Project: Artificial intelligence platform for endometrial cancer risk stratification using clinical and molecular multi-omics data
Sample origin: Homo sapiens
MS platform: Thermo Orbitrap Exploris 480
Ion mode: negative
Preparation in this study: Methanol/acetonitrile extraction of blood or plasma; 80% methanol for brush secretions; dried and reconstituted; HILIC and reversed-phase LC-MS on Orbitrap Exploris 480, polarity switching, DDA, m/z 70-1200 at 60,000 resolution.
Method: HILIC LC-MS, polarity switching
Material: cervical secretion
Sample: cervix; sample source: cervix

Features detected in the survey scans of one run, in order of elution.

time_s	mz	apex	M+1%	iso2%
205	290.068	2.7e5	-	-
205	224.962	2.5e5	-	-
205	245.093	2.5e5	-	-
205	154.947	2.3e5	-	-
206	128.035	1.1e6	-	-
206	881.518	9.5e5	56	-
206	490.330	6.0e5	-	-
206	277.119	3.4e5	-	-
206	233.997	3.2e5	-	-
206	268.021	3.0e5	-	-
206	343.130	2.9e5	-	-
206	204.034	2.3e5	-	-
206	627.148	2.2e5	-	-
206	128.018	1.7e6	-	-
206	158.028	7.5e5	-	-
206	227.202	6.4e5	-	-
206	310.116	5.6e5	-	-
206	143.071	2.9e5	-	-
206	229.083	2.7e5	-	-
206	202.018	2.5e5	-	-
206	321.084	2.2e5	-	-
207	857.518	2.0e6	55	-
207	331.176	3.5e5	-	-
207	302.079	3.4e5	-	-
207	333.113	3.0e5	-	-
208	685.529	1.2e6	42	-
208	546.393	9.0e5	24	-
208	759.566	8.3e5	42	-
208	488.315	7.0e5	-	-
208	472.285	6.5e5	37	-
208	761.580	5.1e5	38	-
208	99.009	4.6e5	-	-
208	522.273	3.5e5	-	-
208	512.269	3.3e5	-	-
208	457.303	2.5e5	-	-
208	110.036	2.1e6	-	-
208	465.320	1.5e6	-	-
208	180.028	1.2e6	-	-
208	280.236	9.7e5	-	-
208	231.992	9.3e5	-	-
208	219.039	8.4e5	-	-
208	172.098	8.1e5	-	-
208	110.976	7.2e5	-	-
208	687.544	7.0e5	39	-
208	261.074	5.6e5	-	-
208	255.631	4.7e5	-	-
208	172.958	3.9e5	-	-
208	82.961	2.8e5	-	-
209	101.024	3.1e6	-	-
209	327.135	2.8e6	18	-
209	95.025	9.7e5	-	-
209	156.991	9.0e5	-	-
209	223.076	5.9e5	-	-
209	114.020	5.7e5	-	-
209	463.302	5.5e5	-	-
209	544.377	5.3e5	-	-
209	349.117	4.4e5	-	-
209	185.057	4.2e5	-	-
209	576.249	3.2e5	-	-
209	659.513	2.8e5	-	-
209	155.002	2.6e5	-	-
209	277.217	2.2e5	-	-
209	183.002	2.2e5	-	-
209	217.085	2.2e5	-	-
210	109.041	1.3e6	-	-
210	354.203	9.0e5	15	-
210	199.170	4.7e5	-	-
210	564.413	3.3e5	-	-
210	131.035	2.4e5	-	-
210	600.390	3.0e6	37	39
210	195.103	1.3e6	14	-
210	328.224	1.2e6	-	-
210	372.214	1.0e6	28	-
210	627.408	9.6e5	34	-
210	518.361	9.4e5	31	-
210	909.549	9.3e5	51	-
210	787.532	3.6e5	-	-
210	473.222	2.9e5	-	-
210	164.072	2.8e5	-	-
210	907.533	2.4e5	-	-
210	733.550	2.2e5	-	-
211	911.563	7.5e5	47	-
211	492.346	6.7e5	47	-
211	516.346	5.7e5	-	-
211	272.058	5.5e5	-	-
211	311.068	4.6e5	-	-
211	98.396	4.5e5	-	-
211	275.032	4.5e5	-	-
211	913.579	3.7e5	52	-
211	341.208	3.7e5	-	-
211	869.555	3.4e5	53	-
211	250.010	3.4e5	-	-
211	197.057	3.2e5	-	-
211	412.282	3.1e5	-	-
211	943.505	3.0e5	80	-
211	98.507	2.2e5	-	-
212	834.528	2.4e6	53	30
212	142.051	1.5e6	-	-
212	248.013	8.9e5	-	-
212	270.110	3.3e5	-	-
